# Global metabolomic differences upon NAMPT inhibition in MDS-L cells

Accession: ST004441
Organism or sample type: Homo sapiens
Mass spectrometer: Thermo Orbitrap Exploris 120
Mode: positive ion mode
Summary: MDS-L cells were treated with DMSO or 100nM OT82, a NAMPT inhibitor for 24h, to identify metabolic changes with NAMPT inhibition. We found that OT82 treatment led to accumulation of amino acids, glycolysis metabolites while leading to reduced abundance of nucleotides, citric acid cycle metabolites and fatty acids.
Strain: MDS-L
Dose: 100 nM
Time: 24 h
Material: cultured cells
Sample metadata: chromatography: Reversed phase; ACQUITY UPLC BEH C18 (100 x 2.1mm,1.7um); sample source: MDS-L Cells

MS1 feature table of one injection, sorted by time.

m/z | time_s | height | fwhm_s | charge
161.082 | 217 | 5.4e4 | 2 | -
128.118 | 218 | 3.9e5 | 2 | -
126.103 | 218 | 2.2e5 | 1 | -
97.076 | 218 | 1.7e5 | 2 | -
112.087 | 218 | 1.7e5 | 1 | -
638.216 | 218 | 1.4e5 | 12 | 1
129.066 | 218 | 3.0e4 | 1 | -
123.079 | 218 | 3.4e5 | 2 | -
140.082 | 218 | 2.8e5 | 1 | -
111.092 | 218 | 1.9e5 | 2 | -
163.098 | 218 | 1.6e5 | 2 | -
98.071 | 218 | 1.2e5 | 1 | -
95.061 | 218 | 1.1e5 | 2 | -
781.188 | 218 | 1.0e5 | 4 | 1
108.068 | 218 | 8.6e4 | 2 | -
101.108 | 218 | 7.2e4 | 2 | -
149.082 | 218 | 6.9e4 | 2 | -
125.107 | 218 | 6.1e4 | 2 | -
121.064 | 218 | 5.8e4 | 1 | -
179.093 | 218 | 5.4e4 | 2 | -
82.053 | 218 | 5.2e4 | 2 | -
142.134 | 218 | 4.7e4 | 2 | -
109.076 | 218 | 4.3e4 | 2 | -
152.118 | 218 | 4.2e4 | 4 | -
202.109 | 218 | 3.8e4 | 2 | -
120.056 | 218 | 3.3e4 | 3 | -
119.086 | 218 | 3.2e4 | 3 | -
127.123 | 218 | 3.1e4 | 2 | -
121.966 | 218 | 1.6e5 | 1 | -
614.179 | 218 | 3.4e4 | 7 | -
495.340 | 219 | 2.9e4 | 3 | -
492.862 | 220 | 3.0e4 | 5 | -
113.107 | 220 | 1.4e5 | 1 | -
87.092 | 220 | 4.0e5 | 1 | -
128.118 | 220 | 3.7e5 | 1 | -
126.103 | 220 | 1.9e5 | 3 | -
163.098 | 220 | 1.3e5 | 3 | 1
99.092 | 220 | 9.0e4 | 3 | -
155.129 | 220 | 6.4e4 | 2 | -
138.103 | 220 | 6.2e4 | 4 | -
140.118 | 220 | 5.5e4 | 4 | -
154.134 | 220 | 4.6e4 | 2 | -
148.087 | 220 | 3.6e4 | 2 | -
96.056 | 220 | 3.1e4 | 2 | -
111.020 | 221 | 1.1e5 | 5 | -
83.061 | 222 | 3.8e5 | 1 | -
111.092 | 222 | 1.4e5 | 1 | -
686.439 | 222 | 3.1e4 | 8 | -
708.512 | 223 | 1.5e5 | 5 | 1
685.436 | 223 | 7.2e4 | 6 | -
147.984 | 224 | 1.0e5 | 71 | -
110.522 | 224 | 3.6e4 | 4 | -
179.093 | 224 | 8.0e4 | 1 | -
176.106 | 224 | 4.7e4 | 2 | -
87.092 | 225 | 4.2e5 | 2 | -
128.118 | 225 | 4.0e5 | 2 | 1
83.061 | 225 | 3.6e5 | 3 | -
99.055 | 225 | 3.4e5 | 2 | -
126.103 | 225 | 2.2e5 | 2 | -
111.092 | 225 | 1.8e5 | 2 | -
112.087 | 225 | 1.6e5 | 2 | -
113.107 | 225 | 1.5e5 | 2 | -
97.076 | 225 | 1.3e5 | 3 | -
123.079 | 225 | 1.3e5 | 4 | -
153.113 | 225 | 1.0e5 | 3 | -
140.082 | 225 | 1.0e5 | 2 | -
110.071 | 225 | 8.1e4 | 2 | -
114.103 | 225 | 7.5e4 | 2 | -
155.129 | 225 | 7.2e4 | 3 | -
138.103 | 225 | 6.5e4 | 2 | -
167.129 | 225 | 6.0e4 | 3 | -
70.065 | 225 | 4.7e4 | 2 | -
127.087 | 225 | 4.2e4 | 5 | -
74.060 | 225 | 3.1e4 | 3 | -
139.123 | 225 | 3.0e4 | 2 | -
181.145 | 225 | 2.9e4 | 3 | -
436.342 | 225 | 1.2e5 | 3 | 1
107.967 | 225 | 6.8e4 | 2 | -
803.544 | 225 | 2.0e5 | 2 | 1
243.942 | 225 | 1.7e5 | 2 | -
261.131 | 225 | 1.1e5 | 7 | -
447.904 | 225 | 1.0e5 | 2 | -
462.852 | 225 | 9.9e4 | 2 | 1
454.293 | 225 | 7.5e4 | 3 | 1
394.301 | 225 | 4.7e4 | 2 | -
311.929 | 225 | 4.5e4 | 2 | -
154.134 | 225 | 4.3e4 | 2 | -
481.254 | 225 | 3.1e4 | 3 | -
388.851 | 226 | 2.1e5 | 1 | -
252.876 | 226 | 1.9e5 | 2 | -
320.864 | 226 | 1.6e5 | 2 | -
326.877 | 226 | 1.6e5 | 2 | -
184.889 | 226 | 1.5e5 | 2 | -
162.907 | 226 | 1.3e5 | 2 | -
530.839 | 226 | 9.8e4 | 2 | -
141.102 | 226 | 9.5e4 | 3 | -
379.917 | 226 | 9.3e4 | 2 | -
515.892 | 226 | 5.8e4 | 1 | -
583.879 | 226 | 5.2e4 | 1 | -
666.814 | 226 | 4.9e4 | 1 | -
651.867 | 226 | 3.4e4 | 1 | -
788.521 | 226 | 3.3e4 | 2 | -
472.902 | 226 | 3.9e5 | 3 | 1
217.105 | 226 | 1.6e5 | 7 | -
456.839 | 226 | 1.3e5 | 2 | -
524.826 | 226 | 1.1e5 | 2 | -
592.814 | 226 | 1.0e5 | 1 | -
880.827 | 226 | 8.8e4 | 2 | -
660.801 | 226 | 7.4e4 | 2 | -
305.157 | 226 | 5.4e4 | 4 | -
383.204 | 226 | 5.4e4 | 2 | -
728.789 | 226 | 4.9e4 | 1 | -
365.194 | 226 | 4.7e4 | 3 | -
598.827 | 226 | 4.6e4 | 2 | -
298.882 | 226 | 4.3e4 | 2 | -
304.300 | 226 | 3.8e4 | 3 | -
796.776 | 226 | 3.3e4 | 1 | -
861.532 | 226 | 3.0e4 | 1 | -
608.877 | 226 | 4.7e5 | 2 | 1
420.885 | 226 | 3.5e5 | 2 | 1
488.873 | 226 | 3.3e5 | 2 | -
352.898 | 226 | 3.2e5 | 2 | -
101.071 | 226 | 2.5e5 | 3 | -
218.920 | 226 | 1.9e5 | 3 | -
624.848 | 226 | 1.8e5 | 2 | -
393.298 | 226 | 1.8e5 | 2 | -
692.835 | 226 | 1.7e5 | 2 | -
744.853 | 226 | 1.6e5 | 2 | 1
676.865 | 226 | 1.4e5 | 2 | -
940.820 | 226 | 1.1e5 | 1 | -
948.814 | 226 | 8.5e4 | 1 | -
105.043 | 226 | 7.9e4 | 3 | -
893.827 | 226 | 7.8e4 | 1 | -
284.910 | 226 | 6.7e4 | 3 | -
626.844 | 226 | 6.1e4 | 1 | -
694.832 | 226 | 5.7e4 | 1 | -
771.353 | 226 | 5.3e4 | 1 | -
935.806 | 226 | 4.9e4 | 1 | -
598.849 | 226 | 4.8e4 | 2 | -
250.178 | 226 | 3.6e4 | 39 | -
812.840 | 226 | 3.5e4 | 1 | -
349.183 | 226 | 3.5e4 | 3 | -
918.542 | 226 | 3.0e4 | 2 | -
906.826 | 227 | 4.5e5 | 1 | 1
556.860 | 227 | 2.6e5 | 2 | -
88.112 | 227 | 2.6e5 | 2 | -
69.045 | 227 | 1.8e5 | 5 | -
872.832 | 227 | 1.6e5 | 1 | -
974.814 | 227 | 1.5e5 | 1 | -
760.823 | 227 | 1.4e5 | 1 | -
136.062 | 227 | 1.3e5 | 4 | -
549.860 | 227 | 1.3e5 | 1 | -
354.895 | 227 | 1.1e5 | 2 | -
750.544 | 227 | 1.0e5 | 2 | -
490.869 | 227 | 9.2e4 | 2 | -
446.888 | 227 | 8.3e4 | 2 | -
558.857 | 227 | 7.8e4 | 2 | -
850.555 | 227 | 7.7e4 | 2 | 1
896.797 | 227 | 7.7e4 | 1 | -
768.553 | 227 | 7.1e4 | 2 | -
766.538 | 227 | 6.8e4 | 2 | 1
839.341 | 227 | 6.3e4 | 1 | 2
832.584 | 227 | 6.2e4 | 2 | -
793.544 | 227 | 5.9e4 | 2 | 1
825.839 | 227 | 5.7e4 | 1 | -
830.568 | 227 | 5.7e4 | 1 | -
636.881 | 227 | 5.5e4 | 1 | -
668.870 | 227 | 5.2e4 | 2 | -
901.812 | 227 | 5.1e4 | 1 | -
757.852 | 227 | 4.4e4 | 1 | -
762.820 | 227 | 4.1e4 | 1 | -
747.514 | 227 | 4.1e4 | 1 | -
772.585 | 227 | 3.6e4 | 1 | -
782.568 | 227 | 4.2e5 | 2 | 1
330.204 | 227 | 3.5e5 | 1 | -
194.118 | 227 | 3.5e5 | 1 | -
725.558 | 227 | 3.3e5 | 2 | 1
413.885 | 227 | 2.7e5 | 2 | 1
248.164 | 227 | 2.6e5 | 1 | -
118.123 | 227 | 2.5e5 | 1 | -
289.177 | 227 | 2.4e5 | 1 | -
172.094 | 227 | 2.2e5 | 1 | -
808.585 | 227 | 2.0e5 | 4 | 1
242.925 | 227 | 2.0e5 | 2 | -
754.536 | 227 | 1.9e5 | 2 | 1
317.903 | 227 | 1.8e5 | 2 | -
158.154 | 227 | 1.8e5 | 1 | -
481.873 | 227 | 1.8e5 | 2 | -
249.915 | 227 | 1.5e5 | 1 | -
277.910 | 227 | 1.3e5 | 2 | -
780.552 | 227 | 1.2e5 | 2 | 1
429.240 | 227 | 1.1e5 | 3 | -
589.853 | 227 | 1.0e5 | 2 | -
86.097 | 227 | 7.7e4 | 2 | -
258.146 | 227 | 6.4e4 | 1 | -
378.900 | 227 | 5.5e4 | 2 | -
768.589 | 227 | 4.8e4 | 2 | 1
766.574 | 227 | 4.7e4 | 1 | -
405.238 | 227 | 4.4e4 | 1 | -
165.113 | 227 | 4.9e5 | 1 | -
304.894 | 227 | 4.5e5 | 1 | -
353.220 | 227 | 3.9e5 | 1 | -
123.964 | 227 | 3.2e5 | 3 | -
103.956 | 227 | 2.9e5 | 2 | -
372.882 | 227 | 2.5e5 | 1 | -
143.154 | 227 | 2.1e5 | 1 | -
222.954 | 227 | 2.1e5 | 1 | -
440.869 | 227 | 1.9e5 | 2 | -
206.140 | 227 | 1.8e5 | 1 | -
105.954 | 227 | 1.7e5 | 1 | -
118.086 | 227 | 4.4e5 | 2 | -
354.932 | 227 | 4.3e5 | 2 | -
190.489 | 227 | 3.1e5 | 1 | -
209.946 | 227 | 2.2e5 | 1 | -
94.547 | 228 | 4.9e5 | 1 | -
114.518 | 228 | 4.8e5 | 1 | -
125.972 | 228 | 4.5e5 | 2 | -
336.908 | 228 | 4.3e5 | 1 | -
93.503 | 228 | 4.2e5 | 2 | -
311.896 | 228 | 4.1e5 | 1 | -
133.031 | 228 | 3.8e5 | 2 | -
114.526 | 228 | 3.6e5 | 2 | -
83.038 | 228 | 3.5e5 | 4 | -
102.553 | 228 | 3.3e5 | 2 | -
142.984 | 228 | 3.2e5 | 2 | -
306.917 | 228 | 3.2e5 | 1 | -
134.530 | 228 | 3.1e5 | 2 | -
124.964 | 228 | 3.0e5 | 2 | -
315.929 | 228 | 3.0e5 | 2 | -
147.952 | 228 | 2.9e5 | 2 | -
331.914 | 228 | 2.9e5 | 1 | -
273.917 | 228 | 2.5e5 | 1 | -
119.957 | 228 | 2.4e5 | 2 | -
100.957 | 228 | 2.4e5 | 2 | -
357.877 | 228 | 2.4e5 | 1 | -
202.001 | 228 | 2.2e5 | 2 | -
101.009 | 228 | 2.1e5 | 2 | -
285.645 | 228 | 2.0e5 | 1 | -
72.081 | 228 | 2.0e5 | 1 | -
128.019 | 228 | 1.9e5 | 1 | -
407.825 | 228 | 1.8e5 | 1 | -
302.921 | 228 | 1.8e5 | 1 | -
230.248 | 228 | 1.5e5 | 1 | -
265.132 | 228 | 1.5e5 | 1 | -
187.994 | 228 | 1.4e5 | 2 | -
126.536 | 228 | 1.3e5 | 2 | -
94.546 | 228 | 5.1e5 | 3 | -
133.975 | 228 | 5.0e5 | 1 | -
98.961 | 228 | 4.9e5 | 2 | -
406.748 | 228 | 4.6e5 | 2 | -
88.004 | 228 | 4.5e5 | 1 | -
118.028 | 228 | 4.5e5 | 2 | -
169.984 | 228 | 4.4e5 | 2 | -
309.895 | 228 | 3.8e5 | 1 | -
286.892 | 228 | 3.7e5 | 2 | -
70.991 | 228 | 3.6e5 | 2 | -
285.894 | 228 | 3.5e5 | 1 | -
92.005 | 228 | 3.3e5 | 2 | -
290.887 | 228 | 3.2e5 | 1 | -
83.536 | 228 | 3.1e5 | 4 | -
210.013 | 228 | 3.0e5 | 2 | -
131.034 | 228 | 2.9e5 | 1 | -
304.917 | 228 | 2.8e5 | 1 | -
116.972 | 228 | 2.7e5 | 1 | -
213.010 | 228 | 2.7e5 | 1 | -
271.894 | 228 | 2.6e5 | 2 | -
202.996 | 228 | 2.4e5 | 2 | -
326.920 | 228 | 2.4e5 | 2 | -
107.518 | 228 | 2.1e5 | 2 | -
84.960 | 228 | 1.9e5 | 1 | -
316.850 | 228 | 1.3e5 | 1 | -
759.573 | 228 | 1.3e5 | 2 | -
137.988 | 228 | 5.1e5 | 5 | -
224.012 | 228 | 4.7e5 | 3 | -
154.486 | 228 | 3.9e5 | 1 | -
105.520 | 228 | 3.9e5 | 1 | -
327.919 | 228 | 3.4e5 | 1 | -
131.022 | 228 | 3.4e5 | 1 | -
158.972 | 228 | 3.2e5 | 2 | -
157.974 | 228 | 3.0e5 | 1 | -
214.946 | 228 | 3.0e5 | 1 | -
160.984 | 228 | 2.9e5 | 3 | -
104.030 | 228 | 2.7e5 | 2 | -
152.047 | 228 | 2.7e5 | 2 | -
177.981 | 228 | 2.3e5 | 2 | -
122.964 | 228 | 2.2e5 | 2 | -
224.992 | 228 | 2.2e5 | 5 | -
74.531 | 228 | 2.0e5 | 2 | -
125.536 | 228 | 1.7e5 | 2 | -
724.528 | 228 | 1.5e5 | 4 | -
478.330 | 228 | 1.4e5 | 2 | -
344.289 | 228 | 1.2e5 | 2 | -
70.013 | 228 | 5.0e5 | 3 | -
420.764 | 228 | 4.9e5 | 3 | 2
130.035 | 228 | 4.8e5 | 1 | -
79.018 | 228 | 4.3e5 | 2 | -
131.035 | 228 | 3.9e5 | 4 | -
371.264 | 228 | 3.4e5 | 3 | -
400.748 | 228 | 3.1e5 | 1 | -
115.016 | 228 | 3.1e5 | 1 | -
434.306 | 228 | 2.6e5 | 2 | -
129.536 | 228 | 2.4e5 | 1 | -
116.962 | 228 | 2.3e5 | 2 | -
123.049 | 228 | 2.3e5 | 4 | -
746.570 | 228 | 1.8e5 | 3 | -
326.937 | 228 | 1.6e5 | 2 | -
133.030 | 228 | 1.5e5 | 2 | -
155.987 | 229 | 2.5e5 | 2 | -
221.994 | 229 | 2.4e5 | 4 | -
191.001 | 229 | 2.3e5 | 6 | -
82.022 | 229 | 2.2e5 | 1 | -
102.533 | 229 | 2.0e5 | 1 | -
139.018 | 229 | 1.9e5 | 2 | -
431.756 | 229 | 1.8e5 | 2 | 2
174.128 | 229 | 1.7e5 | 2 | -
169.977 | 229 | 1.6e5 | 2 | -
119.514 | 229 | 4.7e5 | 6 | -
379.250 | 229 | 3.8e5 | 2 | -
181.996 | 229 | 3.6e5 | 6 | -
119.515 | 229 | 3.5e5 | 5 | -
206.020 | 229 | 3.3e5 | 4 | -
131.023 | 229 | 3.3e5 | 3 | -
161.494 | 229 | 2.9e5 | 2 | -
203.022 | 229 | 2.8e5 | 2 | -
352.291 | 229 | 2.7e5 | 4 | -
150.988 | 229 | 2.6e5 | 5 | -
139.041 | 229 | 2.6e5 | 5 | -
115.527 | 229 | 2.5e5 | 3 | -
313.929 | 229 | 2.4e5 | 3 | -
129.524 | 229 | 2.0e5 | 2 | -
127.972 | 229 | 4.4e5 | 2 | -
114.022 | 229 | 4.3e5 | 4 | -
125.964 | 229 | 4.0e5 | 4 | -
96.011 | 229 | 2.7e5 | 6 | -
140.951 | 229 | 2.6e5 | 5 | -
84.081 | 229 | 2.3e5 | 3 | -
418.748 | 229 | 2.1e5 | 2 | -
117.024 | 230 | 4.8e5 | 5 | -
786.601 | 230 | 4.1e5 | 5 | -
758.570 | 230 | 3.8e5 | 3 | -
117.026 | 230 | 3.3e5 | 6 | -
876.118 | 230 | 2.5e5 | 2 | -
196.997 | 230 | 2.5e5 | 4 | -
124.978 | 230 | 2.0e5 | 3 | -
522.356 | 230 | 1.8e5 | 1 | -
224.989 | 230 | 4.3e5 | 9 | -
236.957 | 230 | 2.2e5 | 4 | -
193.999 | 230 | 1.8e5 | 3 | -
876.319 | 230 | 3.6e5 | 3 | -
108.962 | 230 | 2.1e5 | 3 | -
129.979 | 230 | 1.6e5 | 4 | -
112.024 | 231 | 2.3e5 | 2 | -
129.536 | 231 | 1.6e5 | 3 | -
132.004 | 231 | 3.0e5 | 8 | -
688.866 | 231 | 2.0e5 | 2 | -
145.986 | 232 | 2.1e5 | 4 | -
174.957 | 232 | 1.8e5 | 8 | -
119.029 | 232 | 3.1e5 | 2 | -
139.018 | 232 | 1.6e5 | 6 | -
98.984 | 233 | 2.8e5 | 11 | -
121.966 | 233 | 2.7e5 | 3 | -
101.011 | 233 | 2.1e5 | 4 | -
141.995 | 233 | 1.5e5 | 1 | -
123.964 | 233 | 2.3e5 | 3 | -
109.516 | 233 | 1.4e5 | 2 | -
113.517 | 233 | 4.2e5 | 6 | -
110.009 | 233 | 2.1e5 | 6 | -
94.003 | 233 | 2.0e5 | 4 | -
83.038 | 233 | 1.6e5 | 2 | -
133.033 | 233 | 1.5e5 | 2 | -
104.031 | 234 | 1.5e5 | 1 | -
160.984 | 234 | 1.1e5 | 4 | -
405.239 | 234 | 1.4e5 | 6 | -
102.010 | 234 | 2.5e5 | 8 | -
201.976 | 234 | 1.5e5 | 7 | -
286.906 | 234 | 1.4e5 | 6 | -
93.004 | 235 | 3.5e5 | 9 | -
124.978 | 235 | 1.3e5 | 4 | -
269.138 | 235 | 1.0e5 | 2 | -
800.157 | 235 | 2.2e5 | 2 | -
893.447 | 235 | 1.6e5 | 2 | -
165.983 | 235 | 4.9e5 | 11 | -
284.911 | 235 | 4.2e5 | 5 | -
150.014 | 235 | 3.3e5 | 16 | -
266.938 | 235 | 1.6e5 | 2 | -
249.913 | 235 | 1.3e5 | 5 | -
354.841 | 235 | 1.3e5 | 4 | -
104.031 | 235 | 1.6e5 | 2 | -
102.509 | 235 | 1.3e5 | 4 | -
893.674 | 236 | 1.5e5 | 2 | -
714.809 | 236 | 8.6e4 | 2 | -
113.519 | 236 | 1.2e5 | 5 | -
281.914 | 236 | 1.0e5 | 5 | -
69.994 | 236 | 9.9e4 | 4 | -
283.910 | 236 | 4.4e5 | 7 | -
119.029 | 236 | 2.6e5 | 3 | -
242.884 | 236 | 2.0e5 | 5 | -
129.536 | 236 | 1.6e5 | 9 | -
261.465 | 236 | 1.2e5 | 3 | -
280.915 | 237 | 4.3e5 | 7 | -
